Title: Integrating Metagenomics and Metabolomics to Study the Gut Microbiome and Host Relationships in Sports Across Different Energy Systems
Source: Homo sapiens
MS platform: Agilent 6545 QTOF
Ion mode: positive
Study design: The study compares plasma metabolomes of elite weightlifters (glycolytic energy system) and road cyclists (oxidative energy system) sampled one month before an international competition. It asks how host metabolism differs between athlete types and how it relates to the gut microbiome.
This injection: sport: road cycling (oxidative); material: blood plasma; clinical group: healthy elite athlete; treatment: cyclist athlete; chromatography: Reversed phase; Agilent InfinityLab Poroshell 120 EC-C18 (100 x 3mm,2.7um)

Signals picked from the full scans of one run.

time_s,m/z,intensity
402,165.054,1.4e3
403,120.023,1.2e3
408,302.234,1.2e3
410,299.110,1.9e3
411,157.049,2.5e3
412,96.937,1.3e3
414,105.070,2.0e3
414,67.998,1.3e3
415,270.279,1.9e3
415,133.101,1.5e3
419,209.154,1.3e3
420,253.195,7.9e3
420,464.119,3.0e3
420,505.146,2.3e3
420,270.198,2.3e3
420,233.111,2.0e3
420,346.010,1.7e3
420,159.117,1.5e3
420,145.101,1.4e3
420,116.974,1.3e3
420,161.132,1.3e3
421,213.163,1.5e3
430,180.174,1.6e3
431,198.185,6.1e3
431,226.180,3.1e3
431,151.075,2.6e3
431,122.054,1.5e3
431,121.101,1.2e3
432,255.211,1.7e3
433,414.300,1.3e3
434,358.259,1.5e3
436,75.974,1.2e3
438,283.242,5.5e3
438,135.117,1.4e3
438,301.252,1.3e3
439,98.952,1.4e3
439,84.938,1.4e3
442,358.259,2.8e3
442,105.034,1.5e3
442,133.065,1.2e3
443,414.300,2.8e3
443,235.094,1.4e3
444,355.264,1.4e3
445,585.376,1.2e3
448,255.211,4.9e3
448,273.221,2.0e3
449,507.161,2.2e3
449,1001.107,1.8e3
449,1000.965,1.7e3
450,246.153,2.5e3
450,875.973,1.5e3
450,603.789,1.3e3
450,1072.573,1.3e3
450,876.097,1.3e3
451,737.400,7.2e3
451,919.924,6.2e3
451,805.186,4.7e3
451,919.639,4.0e3
451,715.499,2.5e3
451,804.686,2.5e3
451,1073.581,1.4e3
451,726.505,1.3e3
451,165.054,1.2e3
452,663.962,5.3e3
452,919.781,5.1e3
452,830.325,4.3e3
452,664.164,4.3e3
452,805.061,4.3e3
452,920.068,3.8e3
452,829.880,3.7e3
452,947.652,3.5e3
452,663.762,3.3e3
452,512.268,3.2e3
452,805.312,2.9e3
452,139.039,2.8e3
452,948.285,2.8e3
452,948.131,2.4e3
452,948.428,2.4e3
452,948.310,2.4e3
452,414.301,2.1e3
452,948.022,2.1e3
452,805.437,1.9e3
453,948.656,6.0e3
453,664.063,5.7e3
453,663.862,5.5e3
453,804.937,5.2e3
453,738.069,5.1e3
453,919.495,3.3e3
453,829.324,2.8e3
453,715.613,2.7e3
453,738.291,2.2e3
453,947.991,2.1e3
453,715.389,1.6e3
453,920.354,1.6e3
453,738.011,1.6e3
453,116.974,1.4e3
453,715.948,1.4e3
454,947.795,8.5e3
454,920.210,2.5e3
454,1073.245,2.1e3
454,1072.740,1.7e3
454,805.563,1.5e3
454,664.467,1.4e3
454,804.554,1.3e3
455,830.128,2.2e3
455,603.696,1.5e3
456,299.139,5.3e3
456,568.245,4.5e3
456,285.123,3.8e3
456,804.810,3.2e3
456,583.255,2.9e3
456,584.262,2.9e3
456,607.254,1.6e3
456,119.087,1.3e3
457,207.175,1.9e3
457,716.057,1.4e3
457,357.278,1.4e3
457,107.086,1.2e3
458,355.263,1.5e3
459,121.072,1.4e3
460,209.118,5.6e3
460,251.128,2.1e3
460,101.940,1.3e3
461,412.285,5.5e3
461,466.317,5.1e3
461,430.295,3.9e3
461,448.308,2.3e3
461,432.310,1.5e3
462,414.300,2.8e3
462,266.248,2.6e3
463,210.186,2.1e3
463,626.355,1.4e3
464,73.938,1.3e3
466,464.284,1.4e3
467,222.113,1.3e3
468,328.249,6.9e3
468,177.128,3.1e3
469,585.271,5.7e3
469,149.023,2.9e3
469,102.013,1.2e3
472,275.200,3.7e3
473,198.185,4.6e3
473,233.190,3.6e3
473,360.275,2.2e3
473,249.222,1.8e3
473,199.188,1.2e3
474,106.942,1.5e3
477,664.059,1.3e3
478,160.060,1.5e3
479,107.049,5.7e3
479,334.123,4.0e3
479,295.063,2.4e3
479,147.081,1.5e3
479,149.060,1.4e3
480,318.079,3.8e3
481,102.092,8.3e3
481,223.133,5.6e3
481,205.123,1.8e3
481,97.953,1.5e3
481,184.073,1.3e3
482,95.086,2.0e3
483,109.101,3.1e3
483,228.197,1.8e3
484,123.117,1.8e3
484,175.148,1.4e3
485,193.159,1.7e3
485,211.169,1.6e3
485,77.941,1.5e3
486,250.178,4.7e3
486,340.249,2.8e3
487,947.943,1.5e3
489,195.102,1.7e3
490,279.094,6.7e3
491,225.043,2.5e3
491,223.063,1.7e3
491,948.363,1.6e3
491,262.217,1.5e3
491,104.107,1.4e3
493,77.039,5.4e3
493,340.249,2.1e3
494,534.318,1.4e3
495,330.265,3.5e3
495,758.567,1.5e3
496,718.279,2.0e3
496,991.611,1.7e3
497,225.196,4.2e3
497,119.089,1.5e3
499,289.217,4.6e3
499,355.263,2.2e3
499,373.274,1.8e3
499,512.288,1.6e3
499,536.336,1.5e3
499,737.512,1.3e3
499,225.149,1.3e3
500,416.317,3.7e3
500,1026.522,1.7e3
501,1026.140,1.5e3
502,85.944,2.0e3
502,93.984,1.6e3
503,279.094,1.4e3
